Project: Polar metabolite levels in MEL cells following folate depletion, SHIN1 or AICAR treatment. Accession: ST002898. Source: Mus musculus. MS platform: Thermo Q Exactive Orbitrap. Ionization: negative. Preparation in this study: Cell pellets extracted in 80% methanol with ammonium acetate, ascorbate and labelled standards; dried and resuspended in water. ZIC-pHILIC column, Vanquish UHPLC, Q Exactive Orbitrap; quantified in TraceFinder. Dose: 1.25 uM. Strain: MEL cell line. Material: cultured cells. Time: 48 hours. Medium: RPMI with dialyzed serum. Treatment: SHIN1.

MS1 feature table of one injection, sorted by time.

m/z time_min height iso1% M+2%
139.999 2.77 9.6e4 - -
318.046 2.77 7.5e4 - -
242.030 2.79 3.6e5 - -
154.998 2.79 2.6e5 - -
271.057 2.79 2.2e5 - -
224.020 2.79 2.0e5 - -
349.077 2.79 1.6e5 - -
365.072 2.79 1.1e5 - -
118.998 2.79 8.8e4 - -
341.062 2.79 7.2e4 - -
214.048 2.79 6.1e4 - -
371.059 2.81 1.6e5 - -
158.082 2.81 1.1e5 - -
133.050 2.81 1.1e5 - -
114.056 2.81 1.0e5 - -
253.046 2.84 6.6e5 11 -
227.019 2.84 1.6e5 - -
332.062 2.86 7.8e5 - -
214.035 2.86 6.5e5 - -
214.072 2.86 1.4e5 - -
358.078 2.86 1.3e5 - -
211.072 2.86 1.2e5 - -
243.050 2.86 1.1e5 - -
342.046 2.86 1.0e5 - -
327.046 2.86 1.0e5 - -
357.045 2.86 7.2e4 - -
240.996 2.86 6.2e4 - -
366.067 2.89 6.8e5 14 -
102.019 2.89 2.5e5 - -
193.062 2.89 2.5e5 - -
111.020 2.89 1.7e5 - -
290.051 2.89 1.2e5 - -
410.094 2.89 1.2e5 - -
231.014 2.89 1.1e5 - -
168.975 2.89 1.0e5 - -
448.090 2.89 8.8e4 - -
212.083 2.89 8.5e4 - -
201.023 2.89 8.4e4 - -
347.081 2.89 8.0e4 - -
384.078 2.89 6.8e4 - -
208.061 2.89 6.4e4 - -
121.040 2.93 3.4e5 - -
394.062 2.93 8.7e4 - -
200.020 2.96 9.3e5 - -
413.083 2.96 2.2e5 31 -
141.030 2.96 1.7e5 - -
333.064 2.96 1.7e5 - -
256.057 2.96 1.3e5 - -
165.030 2.96 7.2e4 - -
98.001 2.96 6.4e4 - -
418.079 2.98 6.5e5 12 -
101.061 2.98 6.5e5 - -
364.088 2.98 5.9e5 - -
98.025 2.98 4.9e5 - -
346.078 2.98 4.5e5 - -
304.067 2.98 4.1e5 - -
229.046 2.98 3.7e5 - -
360.093 2.98 2.8e5 - -
140.046 2.98 1.9e5 - -
449.074 2.98 1.8e5 - -
417.083 2.98 1.8e5 - -
873.673 2.98 1.6e5 - -
327.083 2.98 1.1e5 - -
436.090 2.98 1.0e5 - -
187.044 2.98 9.6e4 - -
224.031 2.98 9.5e4 - -
72.009 2.98 9.2e4 - -
177.040 2.98 8.3e4 - -
255.025 2.98 8.2e4 - -
319.047 2.98 6.2e4 - -
273.025 3.01 9.6e5 12 -
157.062 3.01 9.3e5 8 -
143.035 3.01 8.9e5 - -
98.996 3.01 8.9e5 - -
335.025 3.01 6.2e5 14 -
311.052 3.01 5.9e5 13 -
386.073 3.01 3.0e5 - -
231.050 3.01 2.1e5 - -
96.009 3.01 1.8e5 - -
233.030 3.01 1.7e5 - -
378.104 3.01 1.3e5 - -
205.044 3.01 9.6e4 - -
361.088 3.01 6.5e4 - -
297.025 3.01 6.1e4 - -
287.040 3.03 7.3e5 - -
213.051 3.03 4.2e5 - -
291.035 3.03 4.0e5 - -
379.051 3.03 3.3e5 - -
197.006 3.03 1.4e5 - -
81.046 3.03 1.3e5 - -
546.089 3.03 9.7e4 - -
258.025 3.03 7.4e4 - -
129.024 3.03 7.3e4 - -
309.009 3.05 9.7e5 9 -
123.056 3.05 5.3e5 - -
581.117 3.05 3.1e5 - -
308.012 3.05 2.6e5 - -
515.051 3.05 2.6e5 - -
236.004 3.05 2.1e5 - -
411.078 3.05 1.9e5 - -
289.018 3.05 1.6e5 - -
387.037 3.05 1.1e5 - -
208.985 3.05 8.2e4 - -
625.109 3.05 7.1e4 - -
501.068 3.05 7.1e4 - -
127.015 3.05 6.7e4 - -
600.101 3.05 6.4e4 - -
475.089 3.05 6.0e4 - -
83.014 3.08 4.5e5 - -
189.051 3.08 2.2e5 - -
386.986 3.08 2.0e5 - -
241.012 3.08 1.8e5 - -
166.051 3.08 1.1e5 - -
181.025 3.08 8.2e4 - -
500.085 3.08 6.0e4 - -
197.993 3.10 5.2e5 - -
396.078 3.10 4.1e5 12 -
861.121 3.10 3.7e5 - -
404.052 3.10 3.0e5 - -
364.052 3.10 2.9e5 19 -
262.056 3.10 2.4e5 - -
153.000 3.10 2.3e5 - -
860.124 3.10 1.7e5 - -
119.012 3.10 1.6e5 - -
268.030 3.10 1.5e5 - -
259.009 3.10 1.4e5 - -
580.120 3.10 9.1e4 - -
144.975 3.10 8.4e4 - -
874.677 3.10 8.1e4 - -
125.024 3.10 6.6e4 - -
139.087 3.10 6.5e4 - -
301.067 3.10 6.4e4 - -
183.041 3.13 3.6e5 - -
397.062 3.13 2.9e5 - -
230.035 3.13 2.3e5 - -
142.051 3.13 2.2e5 - -
115.051 3.13 1.7e5 - -
199.072 3.13 1.7e5 - -
183.030 3.13 1.6e5 - -
380.083 3.13 1.4e5 - -
218.066 3.13 1.3e5 - -
154.947 3.13 1.2e5 - -
437.074 3.13 1.0e5 - -
348.056 3.13 9.4e4 - -
582.120 3.13 9.0e4 - -
288.044 3.13 8.6e4 - -
476.085 3.13 8.1e4 - -
248.041 3.13 7.9e4 - -
607.096 3.13 7.2e4 - -
132.868 3.13 6.2e4 - -
161.045 3.15 4.2e5 - -
158.993 3.15 1.6e5 - -
404.100 3.15 1.3e5 - -
260.041 3.15 1.2e5 - -
105.936 3.15 1.1e5 - -
102.056 3.15 1.1e5 - -
172.061 3.15 7.9e4 - -
372.057 3.15 7.8e4 - -
511.100 3.15 6.3e4 - -
166.897 3.17 6.2e5 - -
443.094 3.17 2.2e5 25 -
435.058 3.17 1.5e5 - -
116.051 3.17 7.5e4 - -
159.041 3.20 2.5e5 - -
473.073 3.20 1.9e5 - -
376.057 3.20 1.7e5 - -
131.035 3.20 1.3e5 - -
104.035 3.20 7.1e4 - -
176.056 3.22 9.0e5 - -
377.053 3.22 6.7e5 17 -
288.072 3.22 2.1e5 - -
271.009 3.22 1.4e5 - -
243.014 3.22 1.0e5 - -
401.053 3.22 9.7e4 - -
362.089 3.22 8.6e4 - -
454.083 3.22 8.4e4 - -
130.931 3.22 8.2e4 - -
375.057 3.22 7.9e4 - -
228.015 3.24 4.1e5 - -
95.025 3.24 2.0e5 - -
325.067 3.24 1.4e5 - -
114.936 3.24 1.3e5 - -
577.104 3.24 8.6e4 - -
270.025 3.24 8.4e4 - -
165.067 3.24 6.0e4 - -
187.015 3.27 2.4e5 - -
123.020 3.27 1.8e5 - -
130.014 3.27 1.7e5 - -
183.077 3.27 1.7e5 - -
300.036 3.27 1.1e5 - -
109.040 3.29 5.2e5 - -
158.046 3.29 2.5e5 - -
152.983 3.29 2.4e5 - -
139.051 3.29 2.1e5 - -
496.093 3.29 1.2e5 - -
292.067 3.29 1.1e5 - -
176.020 3.29 1.1e5 - -
177.059 3.29 6.9e4 - -
140.035 3.32 5.8e5 - -
196.061 3.32 3.4e5 - -
299.040 3.32 2.2e5 - -
377.072 3.32 6.2e4 - -
317.051 3.34 2.8e5 - -
124.040 3.34 1.9e5 - -
420.078 3.34 1.4e5 - -
158.022 3.34 9.1e4 - -
383.073 3.34 8.2e4 - -
399.068 3.34 8.2e4 - -
365.092 3.34 8.0e4 - -
229.083 3.34 7.4e4 - -
303.072 3.34 6.9e4 - -
551.105 3.34 6.4e4 - -
300.986 3.34 6.3e4 - -
257.030 3.36 4.0e5 - -
351.056 3.36 2.6e5 - -
253.019 3.36 1.7e5 - -
345.063 3.36 1.7e5 - -
129.055 3.36 1.6e5 - -
372.970 3.36 8.6e4 - -
170.993 3.36 8.5e4 - -
223.024 3.36 6.6e4 - -
320.067 3.39 7.4e5 - -
128.011 3.39 1.1e5 - -
99.045 3.39 9.4e4 - -
100.016 3.39 7.4e4 - -
263.057 3.39 6.9e4 - -
127.003 3.41 8.9e5 - -
163.025 3.41 4.6e5 - -
166.998 3.41 1.8e5 - -
261.025 3.41 1.3e5 - -
277.056 3.41 1.2e5 - -
152.986 3.41 8.4e4 - -
213.001 3.44 3.6e5 - -
293.068 3.44 2.6e5 - -
290.944 3.44 2.5e5 - -
138.019 3.44 2.4e5 - -
135.024 3.44 2.2e5 - -
124.051 3.44 1.6e5 - -
86.025 3.44 1.4e5 - -
117.055 3.44 1.3e5 - -
168.954 3.44 1.0e5 - -
336.093 3.44 6.3e4 - -
463.089 3.44 6.0e4 - -
91.040 3.46 8.4e5 - -
365.036 3.46 4.7e5 15 -
77.024 3.46 3.0e5 - -
277.073 3.46 2.4e5 - -
207.051 3.46 2.2e5 - -
73.029 3.46 1.9e5 - -
321.082 3.46 1.9e5 - -
91.028 3.46 1.3e5 - -
422.058 3.46 1.1e5 - -
175.044 3.46 9.8e4 - -
402.107 3.46 9.7e4 - -
475.072 3.46 7.3e4 - -
848.603 3.46 6.9e4 - -
405.028 3.48 8.3e5 16 -
152.980 3.48 7.7e5 7 -
90.027 3.48 7.3e5 - -
363.074 3.48 6.8e5 - -
306.087 3.48 5.5e5 - -
230.030 3.48 3.9e5 - -
619.039 3.48 2.2e5 - -
197.056 3.48 2.2e5 - -
107.061 3.48 2.0e5 - -
74.001 3.48 1.8e5 - -
301.019 3.48 1.1e5 - -
165.030 3.48 9.5e4 - -
201.051 3.48 8.9e4 - -
378.085 3.48 7.1e4 - -
360.074 3.48 6.8e4 - -
151.051 3.51 3.8e5 - -
407.099 3.51 2.2e5 - -
247.026 3.51 1.6e5 - -
317.015 3.51 1.3e5 - -
94.030 3.51 1.1e5 - -
301.104 3.51 8.1e4 - -
342.046 3.51 7.8e4 - -
173.056 3.51 7.1e4 - -
521.093 3.51 6.8e4 - -
274.056 3.53 2.3e5 - -
217.035 3.53 2.1e5 - -
426.051 3.53 1.7e5 - -
218.030 3.53 1.2e5 - -
283.093 3.53 6.8e4 - -
194.996 3.53 6.7e4 - -
96.985 3.53 6.5e4 - -
251.067 3.53 6.1e4 - -
182.046 3.55 8.9e5 10 -
408.095 3.55 8.0e5 18 -
230.066 3.55 6.3e5 8 -
212.056 3.55 6.2e5 - -
378.073 3.55 4.7e5 - -
127.999 3.55 3.6e5 - -
333.046 3.55 3.2e5 - -
203.009 3.55 2.9e5 - -
82.030 3.55 2.5e5 - -
411.041 3.55 2.3e5 - -
427.069 3.55 2.1e5 38 -
170.009 3.55 2.1e5 - -
209.061 3.55 1.7e5 - -
190.024 3.55 1.3e5 - -
203.032 3.55 1.2e5 - -
437.020 3.55 9.7e4 - -
145.050 3.55 9.3e4 - -
317.041 3.55 6.8e4 - -
314.088 3.55 6.2e4 - -
133.040 3.58 6.8e5 - -
373.041 3.58 4.9e5 19 11
258.061 3.58 3.3e5 - -
123.902 3.58 2.3e5 - -
273.072 3.58 1.7e5 - -
254.030 3.58 1.6e5 - -
361.058 3.58 1.3e5 - -
355.052 3.58 1.1e5 - -
413.057 3.58 9.0e4 - -
189.004 3.58 8.6e4 - -
389.053 3.58 8.6e4 - -
150.019 3.58 6.9e4 - -
93.046 3.60 1.4e5 - -
122.024 3.60 1.0e5 - -
393.031 3.60 8.5e4 - -
435.039 3.60 7.2e4 - -
135.945 3.60 7.1e4 - -
413.101 3.60 6.9e4 - -
108.033 3.60 6.4e4 - -
147.066 3.60 6.2e4 - -
202.942 3.60 6.2e4 - -
87.045 3.63 3.3e5 - -
243.062 3.63 2.1e5 - -
265.035 3.63 1.4e5 - -
337.041 3.63 1.3e5 - -
98.001 3.63 1.0e5 - -
317.099 3.63 8.8e4 - -
213.059 3.63 7.0e4 - -
488.086 3.63 6.2e4 - -
269.094 3.63 6.2e4 - -
407.063 3.65 9.1e5 10 12
391.069 3.65 4.9e5 - -
349.058 3.65 4.5e5 - -
153.030 3.65 4.0e5 - -
179.994 3.65 3.9e5 - -
436.090 3.65 3.2e5 - -
502.100 3.65 2.9e5 - -
423.058 3.65 2.9e5 - -
406.067 3.65 2.4e5 - -
491.084 3.65 1.6e5 - -
305.068 3.65 1.2e5 - -
147.018 3.65 1.2e5 - -
435.094 3.65 9.5e4 - -
293.014 3.65 8.4e4 - -
220.018 3.65 7.4e4 - -
241.035 3.65 7.3e4 - -
501.103 3.65 7.0e4 - -
125.996 3.65 6.8e4 - -
794.556 3.65 6.7e4 - -
269.030 3.67 8.9e5 13 -
275.040 3.67 4.5e5 - -
95.980 3.67 3.7e5 - -
108.009 3.67 2.5e5 - -
300.072 3.67 1.8e5 - -
284.077 3.67 1.8e5 - -
545.077 3.67 1.7e5 - -
199.989 3.67 9.1e4 - -
181.014 3.67 8.5e4 - -
403.032 3.67 7.1e4 - -
81.046 3.70 8.8e5 - -
146.017 3.70 5.3e5 - -
266.015 3.70 4.9e5 - -
458.078 3.70 2.8e5 24 -
300.020 3.70 2.2e5 - -
189.040 3.70 1.7e5 - -
260.077 3.70 1.0e5 - -
255.088 3.70 9.4e4 - -
379.051 3.70 7.4e4 - -
306.054 3.70 7.1e4 - -
546.089 3.70 7.0e4 - -
102.056 3.70 6.7e4 - -
212.075 3.70 6.2e4 - -
168.066 3.72 3.8e5 9 -
197.020 3.72 3.3e5 - -
151.999 3.72 1.4e5 - -
249.025 3.72 1.3e5 - -
282.009 3.72 1.0e5 - -
454.083 3.72 7.8e4 - -
112.053 3.72 7.6e4 - -
441.051 3.72 6.3e4 - -
150.056 3.72 6.0e4 - -
229.082 3.74 8.2e4 - -
392.083 3.77 3.3e5 - -
459.062 3.77 2.7e5 - -
154.062 3.77 1.4e5 - -
423.041 3.77 1.3e5 - -
133.991 3.77 9.7e4 - -
163.113 3.77 7.7e4 - -
315.083 3.77 6.8e4 - -
325.020 3.77 6.3e4 - -
370.078 3.77 6.2e4 - -
381.067 3.77 6.0e4 - -
126.019 3.79 5.0e5 - -
